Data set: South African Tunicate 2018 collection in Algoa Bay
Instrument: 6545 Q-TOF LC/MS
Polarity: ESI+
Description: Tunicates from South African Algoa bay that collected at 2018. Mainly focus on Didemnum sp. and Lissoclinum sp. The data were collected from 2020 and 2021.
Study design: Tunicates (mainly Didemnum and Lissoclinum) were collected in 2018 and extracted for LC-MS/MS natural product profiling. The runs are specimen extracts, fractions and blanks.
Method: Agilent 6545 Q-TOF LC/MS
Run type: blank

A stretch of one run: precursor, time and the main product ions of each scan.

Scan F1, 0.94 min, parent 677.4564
174.1276 [100] 175.1290 [24] 211.0927 [9] 347.2489 [12] 348.2508 [19] 677.4516 [15]

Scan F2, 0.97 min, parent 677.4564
118.0638 [8] 174.1272 [100] 175.1312 [27] 184.0731 [4] 250.1519 [5] 265.1651 [3] 327.1822 [8] 347.2469 [31] 504.3376 [19] 506.3433 [7]

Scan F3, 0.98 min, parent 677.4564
174.1041 [14] 174.1274 [100] 184.0755 [31] 265.1610 [9] 267.1000 [4] 295.1586 [17] 323.2206 [18] 347.2495 [40] 357.2003 [14] 401.2132 [15] 439.2654 [4] 463.1541 [9] 493.0068 [23] 505.3264 [14] 662.3570 [18]

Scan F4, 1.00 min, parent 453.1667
80.0524 [100] 89.0595 [90] 199.1499 [67] 239.1193 [19] 289.9177 [67] 307.1574 [20] 326.0833 [49] 351.0645 [98] 359.2907 [68] 381.7593 [36]

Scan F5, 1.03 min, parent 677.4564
106.0637 [8] 124.9972 [8] 132.0807 [8] 158.0938 [5] 174.1266 [100] 175.1318 [15] 184.0730 [9] 235.1234 [14] 237.1498 [14] 347.2487 [18]

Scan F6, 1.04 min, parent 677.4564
113.1322 [4] 174.1277 [100] 175.1278 [8] 293.1713 [4] 329.1590 [6] 346.2304 [6] 347.2473 [32] 349.2284 [10] 349.2550 [4] 504.3271 [5] 505.3368 [10] 632.8698 [7]

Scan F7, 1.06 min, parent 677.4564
165.0843 [4] 174.1272 [100] 175.1289 [14] 179.0630 [3] 325.0657 [4] 347.2491 [44] 349.1607 [3] 432.8731 [10]

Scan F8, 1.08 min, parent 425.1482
80.0216 [8] 109.1009 [5] 115.0745 [7] 326.8003 [4] 425.1471 [100]

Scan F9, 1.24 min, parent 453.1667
119.0856 [1] 309.7262 [1] 335.7855 [1] 453.1667 [100]

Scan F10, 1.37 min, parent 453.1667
123.0381 [14] 137.0582 [6] 208.1239 [16] 320.8633 [7] 348.2471 [19] 406.8225 [16] 453.1640 [100]

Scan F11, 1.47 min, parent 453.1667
127.1116 [9] 135.0802 [3] 184.0742 [13] 299.1830 [14] 355.2327 [21] 355.2715 [2] 397.2308 [24] 406.2898 [3] 453.1637 [100]

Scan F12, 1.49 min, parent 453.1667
315.1560 [11] 435.7401 [14] 453.1612 [100]

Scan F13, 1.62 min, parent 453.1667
111.1161 [29] 121.0849 [41] 242.9043 [42] 301.2115 [25] 367.8034 [10] 395.7682 [22] 438.7654 [47] 453.1637 [100]

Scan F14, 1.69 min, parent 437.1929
110.9520 [24] 186.1252 [100] 222.0113 [36] 253.1951 [19] 258.1638 [57] 303.1205 [24] 381.7298 [65]

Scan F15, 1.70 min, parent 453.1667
107.0844 [92] 123.0396 [83] 157.0602 [100] 157.0846 [6] 172.0419 [33] 279.2113 [41] 316.1022 [70]

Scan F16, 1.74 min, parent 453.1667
84.0791 [78] 119.0860 [94] 119.1106 [6] 195.0763 [44] 333.1793 [100] 333.2492 [4]

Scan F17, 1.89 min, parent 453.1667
67.0161 [20] 99.9847 [15] 103.0375 [11] 211.0949 [41] 240.1468 [15] 294.1547 [3] 382.8078 [28] 407.0415 [22] 417.7607 [17] 435.7848 [3] 453.1653 [100]

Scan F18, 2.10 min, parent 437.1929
174.1256 [27] 184.0693 [9] 338.1598 [6] 354.2254 [12] 360.1353 [15] 387.2831 [9] 429.2684 [7] 437.1933 [100]

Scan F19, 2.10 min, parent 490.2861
58.0362 [79] 99.1168 [100] 133.0835 [39] 147.0640 [76] 177.1144 [18] 429.1792 [39]

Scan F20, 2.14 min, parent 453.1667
89.0600 [100] 89.0874 [4] 137.0547 [98] 139.0752 [82] 140.0651 [19] 453.1670 [48]

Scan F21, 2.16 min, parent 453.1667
219.1000 [98] 313.1297 [73] 326.1482 [94] 393.0906 [40] 396.1754 [100] 396.2246 [4]

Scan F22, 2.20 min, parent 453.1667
83.0842 [54] 97.0255 [5] 101.0405 [27] 123.0401 [20] 230.8365 [8] 324.9796 [52] 453.1703 [100]

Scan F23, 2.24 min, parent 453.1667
57.0709 [100] 273.7933 [82] 353.1198 [26]

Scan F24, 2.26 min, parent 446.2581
89.0594 [100] 99.0420 [30] 247.1656 [9] 292.2155 [11] 295.1719 [19] 321.1516 [34] 346.1737 [9] 404.7895 [9] 429.9334 [18]

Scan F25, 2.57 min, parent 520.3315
89.0581 [27] 124.9508 [22] 133.0884 [7] 147.0508 [4] 177.1124 [28] 184.0733 [32] 281.8924 [59] 426.8496 [31] 503.3051 [100] 506.3122 [11]

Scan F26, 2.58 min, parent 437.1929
300.2291 [11] 314.9730 [86] 331.2224 [19] 372.7942 [100]

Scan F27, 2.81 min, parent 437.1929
91.0751 [20] 303.0526 [19] 326.8354 [7] 352.1288 [4] 372.0009 [1] 377.2174 [22] 437.1896 [100]

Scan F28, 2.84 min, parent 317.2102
123.0783 [85] 149.0965 [99] 162.1103 [66] 171.0476 [21] 187.1110 [62] 189.1151 [78] 192.1511 [11] 193.1252 [65] 198.8762 [53] 211.1496 [78] 211.1795 [6] 234.1171 [39] 242.9069 [35] 259.1496 [12] 260.1452 [63] 271.1724 [24] 271.2104 [11] 271.8963 [20] 273.1821 [30] 299.1951 [74] 300.1749 [35] 317.2070 [100]

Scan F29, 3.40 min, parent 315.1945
147.0810 [47] 167.1054 [36] 171.0782 [78] 171.1140 [68] 174.0113 [35] 187.1095 [100] 188.1136 [60] 189.0902 [9] 189.1186 [27] 213.1281 [41] 244.1412 [55] 254.1570 [45] 258.1012 [25] 269.1877 [27] 269.2151 [52] 270.0437 [10] 270.1939 [53] 271.0980 [63] 271.1991 [51] 272.2061 [55] 297.8495 [80] 315.1907 [86]

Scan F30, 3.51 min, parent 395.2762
103.0389 [22] 143.0503 [7] 195.1205 [8] 242.1148 [10] 352.7803 [9] 355.1599 [7] 395.2763 [100]

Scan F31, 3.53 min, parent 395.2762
131.0694 [22] 137.0881 [23] 204.9697 [33] 232.1212 [3] 270.1865 [6] 317.2013 [3] 317.6594 [3] 348.8376 [13] 354.1403 [18] 356.1366 [3] 367.1857 [8] 395.2740 [100]

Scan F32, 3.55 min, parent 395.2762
89.0596 [21] 89.0802 [2] 290.7993 [22] 307.8637 [10] 335.1927 [2] 380.1975 [8] 395.2758 [100]

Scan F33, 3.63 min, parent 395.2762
79.9898 [100] 95.0524 [72] 125.0578 [85] 158.0941 [74] 169.0971 [45]

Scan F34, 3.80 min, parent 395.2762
113.0588 [11] 119.0854 [9] 233.7982 [3] 255.2110 [4] 259.1182 [3] 293.2134 [3] 304.2938 [3] 309.1455 [6] 320.8138 [19] 336.1855 [10] 340.0977 [8] 357.0926 [5] 395.2772 [100]

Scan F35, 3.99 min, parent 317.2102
81.0693 [32] 110.1036 [4] 138.1265 [21] 140.1148 [40] 147.0802 [9] 149.0931 [12] 159.0779 [21] 177.1245 [6] 181.0325 [30] 198.1337 [22] 201.1261 [13] 213.1282 [10] 229.1561 [40] 253.1955 [36] 262.1138 [19] 271.2099 [6] 272.2027 [14] 274.2239 [3] 277.0846 [5] 299.2011 [19] 299.2250 [8] 300.1990 [6] 300.2893 [4] 301.2482 [7] 317.2083 [100]

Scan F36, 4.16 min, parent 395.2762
69.0333 [69] 132.0451 [82] 143.9380 [29] 226.0642 [100] 268.9886 [25]

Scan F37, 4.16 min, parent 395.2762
71.0743 [100] 119.0855 [11] 182.0845 [16] 234.0470 [32]

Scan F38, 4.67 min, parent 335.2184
130.0749 [5] 153.0900 [39] 223.0941 [35] 335.2199 [100]

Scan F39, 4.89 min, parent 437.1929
73.0280 [2] 173.1334 [6] 264.2059 [7] 298.9362 [9] 437.1901 [100]

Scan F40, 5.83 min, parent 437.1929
70.0740 [21] 121.1000 [23] 131.8964 [49] 186.9229 [22] 288.0243 [100] 437.1962 [63]

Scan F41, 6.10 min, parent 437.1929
103.0376 [7] 103.0745 [6] 124.0817 [7] 184.0713 [4] 198.9884 [2] 240.1497 [6] 254.0421 [3] 377.2688 [1] 381.1866 [3] 421.3673 [4] 422.3592 [3] 437.1921 [100]

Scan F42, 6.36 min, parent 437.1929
84.0792 [12] 89.0582 [9] 119.0855 [3] 133.0846 [14] 266.1767 [6] 290.1219 [10] 366.1876 [2] 403.3217 [6] 437.1929 [100]

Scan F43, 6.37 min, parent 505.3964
151.1496 [8] 171.1366 [63] 177.1139 [9] 178.1118 [22] 240.1896 [10] 240.2301 [21] 363.1422 [5] 396.9206 [31] 396.9582 [3] 505.3984 [100]

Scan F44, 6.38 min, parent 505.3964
57.0698 [100] 58.0727 [38] 71.0843 [21] 171.1370 [9] 240.2337 [5] 241.2322 [23] 361.1900 [3] 492.4586 [5]

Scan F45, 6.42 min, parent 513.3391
57.0700 [14] 119.0824 [4] 128.0537 [4] 129.1018 [10] 165.1285 [4] 347.2478 [2] 369.2201 [5] 437.2405 [2] 513.3378 [100]

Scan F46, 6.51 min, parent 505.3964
104.0418 [10] 137.1308 [22] 203.0715 [11] 207.1338 [9] 240.2322 [50] 266.1707 [11] 351.1054 [13] 370.3019 [10] 405.3319 [25] 505.3982 [100]

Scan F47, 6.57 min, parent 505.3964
121.1011 [16] 151.0645 [14] 178.1148 [4] 184.0726 [30] 240.2294 [52] 241.2349 [9] 352.2519 [4] 373.1766 [25] 374.1301 [4] 400.9842 [5] 447.3802 [6] 505.3979 [100]

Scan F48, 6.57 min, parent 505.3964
71.0844 [16] 72.0445 [35] 97.1002 [4] 171.1365 [7] 211.1695 [14] 212.2326 [11] 238.1370 [7] 240.2312 [100] 241.2363 [27] 266.1696 [18] 293.1970 [14] 325.0852 [5]

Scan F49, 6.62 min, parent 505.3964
240.2294 [30] 391.3218 [4] 420.2627 [3] 429.1714 [4] 446.1073 [2] 446.9357 [3] 461.0647 [7] 486.7535 [2] 505.3962 [100]

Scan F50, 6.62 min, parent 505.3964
83.0867 [4] 89.0598 [14] 227.1370 [8] 240.2331 [100] 241.2359 [9] 266.1692 [20] 315.3397 [7] 505.4001 [12]

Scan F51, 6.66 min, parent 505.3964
109.1006 [28] 176.0765 [11] 208.1252 [6] 240.2272 [26] 251.1590 [9] 255.2288 [20] 408.2534 [6] 432.9524 [19] 505.3981 [100]
